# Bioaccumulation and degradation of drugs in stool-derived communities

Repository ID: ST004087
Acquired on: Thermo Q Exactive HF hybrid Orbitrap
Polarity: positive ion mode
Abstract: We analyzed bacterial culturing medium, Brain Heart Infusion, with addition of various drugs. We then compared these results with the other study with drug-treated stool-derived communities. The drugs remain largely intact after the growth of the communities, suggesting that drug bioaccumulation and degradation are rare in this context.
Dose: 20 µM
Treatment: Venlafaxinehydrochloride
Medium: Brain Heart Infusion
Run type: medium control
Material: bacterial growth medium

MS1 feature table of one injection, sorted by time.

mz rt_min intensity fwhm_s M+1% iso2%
329.219 2.59 4.5e5 2 - -
139.098 2.59 4.4e5 3 - -
305.134 2.59 4.1e5 3 - -
281.161 2.59 4.0e5 2 - -
422.213 2.59 3.6e5 3 - -
134.081 2.60 4.2e6 2 - -
488.251 2.60 4.1e6 3 27 -
303.166 2.60 3.4e6 2 15 -
207.080 2.60 3.4e6 2 - -
346.197 2.60 3.1e6 2 - -
251.106 2.60 2.9e6 2 - -
345.213 2.60 1.7e6 2 - -
310.176 2.60 1.7e6 2 - -
102.055 2.60 1.6e6 2 - -
330.166 2.60 1.5e6 2 - -
373.208 2.60 1.1e6 6 - -
472.205 2.60 1.1e6 2 - -
395.203 2.60 1.0e6 3 - -
430.266 2.60 1.0e6 2 - -
479.298 2.60 8.0e5 3 - -
470.334 2.60 7.8e5 2 - -
365.193 2.60 7.1e5 2 - -
417.234 2.60 6.7e5 5 - -
415.219 2.60 6.7e5 5 - -
293.113 2.60 6.5e5 2 - -
542.246 2.60 5.6e5 2 - -
88.076 2.60 5.0e5 4 - -
401.239 2.60 4.7e5 4 - -
447.760 2.60 4.5e5 2 - -
375.224 2.60 4.4e5 5 - -
227.139 2.60 4.1e5 3 - -
456.256 2.60 3.9e5 2 - -
419.244 2.60 3.7e5 2 - -
322.143 2.60 3.7e5 2 - -
351.176 2.60 2.9e6 4 13 -
454.266 2.60 2.7e6 2 29 -
190.107 2.60 2.2e6 3 - -
391.198 2.60 1.7e6 2 - -
337.161 2.60 1.3e6 2 - -
664.328 2.60 1.3e6 2 - -
400.219 2.60 1.1e6 7 23 -
776.346 2.60 1.0e6 2 47 -
148.043 2.60 1.0e6 2 - -
157.097 2.60 9.2e5 2 - -
413.239 2.60 9.1e5 4 - -
604.319 2.60 8.8e5 3 - -
429.234 2.60 7.2e5 2 - -
527.319 2.60 6.6e5 3 - -
184.072 2.60 5.4e5 2 - -
148.060 2.60 5.0e5 3 - -
459.245 2.60 4.6e5 3 - -
378.168 2.60 4.5e5 2 - -
431.250 2.60 4.3e5 4 - -
284.161 2.60 4.1e5 3 - -
497.253 2.60 3.4e5 2 - -
129.102 2.61 3.6e6 2 - -
304.187 2.61 2.3e6 2 - -
197.089 2.61 1.8e6 2 - -
471.189 2.61 9.8e5 3 - -
405.180 2.61 5.6e5 2 - -
240.134 2.61 5.5e5 2 - -
288.119 2.61 5.0e5 2 - -
210.076 2.61 4.7e5 2 - -
399.224 2.61 3.9e5 2 - -
557.329 2.61 3.5e5 3 - -
283.127 2.62 3.4e6 4 14 -
127.050 2.62 3.2e6 2 - -
387.271 2.62 2.6e6 2 - -
258.145 2.62 2.4e6 2 - -
401.287 2.62 2.4e6 4 25 -
385.220 2.62 2.4e6 2 - -
578.249 2.62 2.3e6 2 - -
302.171 2.62 1.6e6 3 - -
391.182 2.62 1.0e6 2 - -
112.100 2.62 8.9e5 2 - -
447.244 2.62 8.9e5 3 - -
366.177 2.62 8.5e5 2 - -
594.324 2.62 7.6e5 2 - -
435.245 2.62 7.4e5 2 - -
776.425 2.62 7.0e5 2 98 -
568.272 2.62 6.6e5 2 - -
446.261 2.62 5.8e5 4 - -
471.220 2.62 5.7e5 2 - -
310.140 2.62 5.4e5 4 - -
501.292 2.62 5.3e5 2 - -
188.105 2.62 5.2e5 2 - -
435.271 2.62 4.8e5 4 - -
417.192 2.62 4.4e5 2 - -
376.154 2.62 4.2e5 3 - -
122.081 2.62 3.4e5 2 - -
169.097 2.63 4.5e6 3 10 -
247.140 2.63 2.6e6 2 - -
603.314 2.63 2.6e6 5 - -
312.111 2.63 2.5e6 5 14 -
407.229 2.63 2.2e6 2 19 -
506.298 2.63 1.7e6 3 19 -
763.913 2.63 1.6e6 3 74 -
336.159 2.63 1.6e6 2 - -
761.436 2.63 1.3e6 3 87 -
285.144 2.63 1.1e6 4 - -
